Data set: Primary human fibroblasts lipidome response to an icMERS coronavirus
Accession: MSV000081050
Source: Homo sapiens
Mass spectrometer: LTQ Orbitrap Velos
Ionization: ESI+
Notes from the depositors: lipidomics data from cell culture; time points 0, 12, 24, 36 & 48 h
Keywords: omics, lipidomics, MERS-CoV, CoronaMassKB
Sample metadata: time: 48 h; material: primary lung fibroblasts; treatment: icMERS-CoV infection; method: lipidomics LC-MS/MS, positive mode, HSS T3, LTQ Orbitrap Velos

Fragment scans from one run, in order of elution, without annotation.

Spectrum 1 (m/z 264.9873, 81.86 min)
productMz = [132.1401, 133.0607, 134.0916, 149.1298, 177.1702, 181.1046, 185.0265, 205.1990, 207.0691, 219.2058, 222.2436, 223.0658, 229.0439, 237.0344, 247.1639, 248.2240]
relInt = [61, 54, 15, 6, 5, 14, 5, 11, 14, 10, 12, 17, 10, 6, 100, 17]

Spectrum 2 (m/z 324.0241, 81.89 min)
productMz = [222.9767, 264.0030, 264.9870]
relInt = [19, 43, 100]

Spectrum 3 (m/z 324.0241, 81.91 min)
productMz = [80.9748, 164.9748, 179.0411, 179.9857, 193.1175, 235.2319, 236.1758, 238.1751, 264.0013, 265.0358, 265.9426, 282.2337, 288.2377, 305.2633, 306.2501, 307.2088, 308.2133]
relInt = [5, 6, 12, 17, 4, 6, 5, 6, 86, 100, 18, 14, 10, 40, 58, 31, 5]

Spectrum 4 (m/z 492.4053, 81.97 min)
productMz = [125.0449, 138.9628, 224.2031, 225.9473, 270.2649, 292.2815, 308.1671, 336.2748, 355.1130, 358.4141, 365.1753, 372.0056, 377.2945, 398.2874, 399.2947, 408.0916, 411.2767, 415.3845, 418.5011, 421.4445, 422.4104, 429.3842, 432.3483, 433.2644, 434.2848, 435.3951, 436.3488, 438.4315, 446.5271, 447.3724, 448.3774, 449.8448, 451.3531, 456.3237, 474.3957, 475.3937]
relInt = [8, 5, 7, 6, 12, 7, 5, 9, 5, 6, 6, 5, 4, 5, 7, 6, 5, 5, 12, 5, 6, 7, 43, 13, 27, 17, 5, 5, 7, 100, 14, 6, 9, 11, 79, 63]

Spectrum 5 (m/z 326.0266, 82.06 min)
productMz = [223.2335, 263.2376, 264.2829, 264.9775, 265.9514, 267.0728, 268.0884, 290.2190, 296.2789, 307.3803, 308.2661, 309.3063]
relInt = [5, 5, 4, 7, 100, 44, 6, 5, 5, 10, 32, 15]

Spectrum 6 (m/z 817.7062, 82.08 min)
productMz = [183.9743, 184.9746, 186.0399, 758.7865, 799.7656]
relInt = [100, 16, 7, 4, 24]

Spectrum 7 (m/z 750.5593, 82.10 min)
productMz = [183.9669, 185.0867, 185.9770, 269.2188, 364.3350, 365.3412, 366.3045, 386.2404, 387.3259, 392.2515, 479.5816, 491.5574, 510.8256, 512.3442, 518.9240, 533.5131, 538.2599, 576.9606, 584.4997, 599.7570, 609.7325, 626.7313, 627.7183, 644.0220, 662.6205, 665.3144, 666.2996, 688.8515, 690.4703, 691.2364, 692.4923, 705.7827, 707.6356, 708.6982, 732.6575, 733.6176]
relInt = [97, 27, 9, 13, 47, 12, 18, 7, 33, 24, 10, 7, 12, 6, 8, 13, 7, 12, 7, 8, 13, 100, 10, 7, 13, 28, 9, 10, 9, 8, 15, 11, 11, 11, 48, 21]

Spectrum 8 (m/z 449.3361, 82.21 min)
productMz = [85.0302, 87.0231, 99.1085, 120.9897, 133.1036, 141.1036, 142.1329, 143.1682, 149.1336, 161.9155, 165.1303, 179.0903, 281.0813, 290.3091, 291.2318, 307.1644, 308.2386, 309.3073, 333.2453, 363.4442, 364.1351, 367.2930, 371.3984, 386.1797, 387.2878, 389.1636, 390.2808, 391.3007, 392.3000, 407.3642, 408.3322, 413.3945, 431.3835, 432.3880, 433.2957, 441.4051]
relInt = [5, 4, 23, 4, 5, 39, 45, 10, 11, 5, 4, 10, 8, 44, 49, 5, 11, 17, 10, 5, 8, 12, 9, 13, 10, 33, 14, 57, 8, 12, 16, 6, 100, 32, 7, 6]

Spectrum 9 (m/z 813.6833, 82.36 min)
productMz = [183.9918, 753.7343, 754.6467, 795.7382]
relInt = [100, 7, 13, 31]

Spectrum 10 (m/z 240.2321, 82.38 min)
productMz = [86.0850, 100.1060, 135.1124, 150.0674, 155.1578, 168.0929, 169.1393, 180.0534, 181.0119, 181.9318, 196.1179, 198.0247, 198.9488, 200.0126, 205.2589, 222.1332, 223.1720]
relInt = [14, 7, 6, 6, 5, 4, 6, 47, 100, 73, 9, 8, 8, 5, 9, 32, 18]

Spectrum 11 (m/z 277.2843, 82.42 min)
productMz = [132.1774, 146.1317, 203.1665, 221.2184, 235.2631, 259.2672, 260.2764]
relInt = [35, 100, 5, 6, 5, 17, 5]

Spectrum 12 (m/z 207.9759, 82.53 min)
productMz = [92.0503, 109.1019, 125.0704, 126.0270, 135.1198, 148.1119, 151.1204, 155.8084, 166.0871, 166.1590, 190.1224, 190.1588, 207.9762]
relInt = [1, 1, 1, 1, 1, 1, 1, 1, 1, 1, 2, 2, 100]

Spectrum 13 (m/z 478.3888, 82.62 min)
productMz = [164.0445, 178.9902, 180.1552, 181.1160, 224.2570, 241.2145, 248.2447, 265.1276, 270.3265, 281.2649, 292.2871, 297.2479, 319.2177, 337.2200, 347.3263, 375.2787, 377.4172, 389.7575, 401.2648, 402.3561, 405.3915, 407.4383, 412.7466, 417.2717, 418.4060, 419.3288, 420.4070, 421.4197, 433.3179, 436.3242, 443.4664, 448.3623, 460.4391, 461.4559, 462.4606, 469.4196]
relInt = [7, 10, 13, 8, 8, 5, 5, 6, 5, 5, 7, 7, 8, 6, 15, 9, 11, 9, 8, 7, 7, 5, 10, 7, 27, 34, 86, 25, 22, 19, 8, 10, 100, 79, 7, 13]

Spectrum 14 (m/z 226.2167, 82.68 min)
productMz = [57.9764, 100.0875, 140.0323, 142.1523, 150.1358, 151.1817, 154.0885, 155.1874, 163.0570, 166.1437, 167.1556, 180.0783, 180.9868, 182.2130, 184.1176, 185.0306, 191.1848, 208.1633, 209.1985]
relInt = [9, 8, 6, 10, 6, 5, 5, 14, 9, 99, 38, 18, 15, 8, 9, 5, 10, 100, 20]

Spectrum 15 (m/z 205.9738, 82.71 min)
productMz = [90.9958, 100.0150, 146.1833, 205.9740]
relInt = [1, 2, 2, 100]

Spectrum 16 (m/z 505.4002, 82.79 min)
productMz = [123.1301, 164.0924, 178.9834, 191.2069, 227.2014, 249.3004, 265.2785, 281.1093, 317.3275, 331.1314, 347.2905, 366.2874, 379.2506, 398.0904, 409.3511, 410.1801, 417.4797, 420.3405, 423.3217, 426.3266, 429.6682, 437.3477, 443.4855, 445.4327, 446.2659, 447.3036, 464.1933, 469.3892, 470.3899, 487.4751, 488.3885, 501.0443]
relInt = [6, 9, 6, 9, 4, 5, 4, 5, 5, 5, 5, 5, 4, 4, 5, 4, 8, 9, 7, 5, 4, 7, 9, 32, 11, 32, 10, 14, 6, 100, 40, 4]

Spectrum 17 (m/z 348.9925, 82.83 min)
productMz = [123.1169, 162.9980, 237.8268, 242.1439, 270.1972]
relInt = [86, 82, 88, 100, 82]

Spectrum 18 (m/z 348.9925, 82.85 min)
productMz = [95.0002, 149.1133, 151.1656, 153.1348, 179.1247, 181.0622, 195.1949, 198.1528, 209.2591, 217.2178, 220.1918, 243.1825, 249.1524, 250.2667, 273.2901, 279.3384, 287.2702, 289.1822, 291.1501, 292.3513, 303.2868, 305.3456, 306.3486, 307.2924, 313.2729, 331.2906]
relInt = [5, 9, 6, 5, 4, 4, 12, 5, 10, 10, 5, 4, 9, 4, 15, 15, 9, 17, 19, 7, 10, 5, 7, 12, 11, 100]

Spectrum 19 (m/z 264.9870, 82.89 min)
productMz = [221.9927, 222.9768, 223.9780, 224.9788, 264.9867]
relInt = [9, 100, 68, 29, 73]

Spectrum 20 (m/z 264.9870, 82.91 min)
productMz = [80.9201, 111.1277, 117.0534, 123.1435, 125.0969, 132.1028, 133.1206, 134.1064, 135.0155, 137.1125, 138.1394, 139.1479, 149.1698, 152.1119, 168.0768, 177.1379, 179.1710, 181.1398, 203.2589, 205.2358, 206.1107, 207.0517, 209.2469, 218.2604, 219.1859, 221.2195, 223.0130, 229.1598, 247.2408, 248.1252]
relInt = [7, 5, 6, 4, 7, 94, 91, 23, 10, 8, 16, 4, 12, 13, 5, 6, 7, 21, 5, 23, 13, 21, 11, 8, 11, 4, 5, 5, 100, 24]

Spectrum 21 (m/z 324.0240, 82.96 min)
productMz = [128.1352, 162.0037, 179.0795, 180.0044, 208.2367, 222.7467, 236.2932, 262.1180, 264.0354, 265.0378, 266.1484, 271.0795, 278.2623, 282.0304, 283.2200, 287.2641, 288.2741, 296.1841, 305.3338, 306.2968, 307.3233]
relInt = [4, 6, 11, 16, 12, 6, 5, 4, 100, 82, 21, 8, 5, 11, 6, 5, 5, 5, 29, 76, 33]

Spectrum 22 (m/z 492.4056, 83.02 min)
productMz = [180.0779, 247.2600, 270.3357, 312.3424, 329.3529, 330.3460, 432.5039, 433.4130, 434.3498, 445.8188, 447.4800, 456.3097, 457.4000, 462.3852, 474.4881, 475.5342]
relInt = [4, 5, 16, 5, 6, 4, 19, 16, 9, 7, 100, 8, 4, 7, 55, 43]

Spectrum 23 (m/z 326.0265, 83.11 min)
productMz = [266.0357, 267.1201, 268.2840, 284.3312, 307.2964, 308.2979, 309.2159]
relInt = [100, 36, 4, 9, 6, 32, 4]

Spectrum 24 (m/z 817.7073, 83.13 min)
productMz = [183.9864, 184.9432, 185.9917, 758.6938, 759.7078, 799.8837, 800.7163]
relInt = [100, 23, 9, 6, 5, 25, 5]

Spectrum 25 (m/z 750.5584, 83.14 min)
productMz = [124.9992, 181.8974, 184.0733, 185.0768, 186.0786, 223.0393, 719.1102, 723.3290]
relInt = [4, 4, 100, 29, 13, 5, 4, 5]

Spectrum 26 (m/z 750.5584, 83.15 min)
productMz = [184.0853, 185.1693, 186.0517, 245.1894, 283.3101, 361.3535, 364.4305, 387.3816, 390.2809, 392.4387, 473.5270, 489.7020, 521.1948, 523.6826, 566.5513, 568.4335, 602.6604, 609.6376, 620.5241, 626.6205, 627.6321, 633.7765, 662.4811, 663.6470, 665.5370, 688.8326, 691.7209, 692.8071, 697.0198, 707.5683, 714.8026, 715.6971, 732.8048, 733.7153, 741.8204, 745.0331]
relInt = [75, 11, 16, 5, 7, 18, 34, 15, 64, 7, 9, 5, 8, 12, 7, 10, 5, 11, 5, 100, 9, 14, 15, 6, 12, 5, 10, 28, 5, 6, 19, 9, 55, 29, 9, 15]

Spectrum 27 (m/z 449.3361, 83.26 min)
productMz = [83.0482, 85.0501, 99.0594, 141.0628, 142.1430, 143.0579, 163.0233, 179.0569, 253.1440, 263.1735, 288.0901, 289.2656, 290.2420, 291.2216, 308.3165, 309.3149, 318.0651, 323.2649, 361.3943, 364.2970, 375.4189, 381.3326, 389.3061, 390.2189, 391.1999, 393.3165, 403.3253, 405.0974, 407.2480, 413.3462, 422.0997, 430.4765, 431.4111, 432.3795, 433.2614]
relInt = [5, 14, 11, 32, 30, 21, 4, 12, 4, 6, 6, 28, 39, 31, 20, 25, 5, 4, 5, 6, 4, 5, 34, 13, 27, 5, 16, 5, 5, 15, 4, 6, 100, 21, 6]

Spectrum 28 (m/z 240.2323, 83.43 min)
productMz = [86.1024, 139.0757, 178.0592, 180.0185, 181.0320, 182.0247, 194.1133, 196.1204, 197.2135, 198.1590, 199.1436, 200.0547, 205.1183, 212.2444, 222.1981, 223.1818, 238.1851]
relInt = [17, 7, 5, 51, 100, 86, 7, 8, 5, 5, 17, 6, 7, 6, 32, 31, 5]

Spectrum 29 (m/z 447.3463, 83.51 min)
productMz = [99.0539, 141.0508, 148.9781, 289.1956, 307.2489, 429.3850, 431.2834]
relInt = [19, 93, 9, 100, 41, 4, 6]

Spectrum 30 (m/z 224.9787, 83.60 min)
productMz = [109.0824, 110.1329, 124.0616, 137.0977, 165.1633, 167.0452, 168.2101, 179.0283, 181.0439, 182.0825, 183.1247, 183.9490, 189.1361, 197.0803, 207.1569, 208.2312]
relInt = [15, 4, 4, 7, 32, 5, 10, 100, 5, 10, 24, 28, 14, 7, 91, 12]
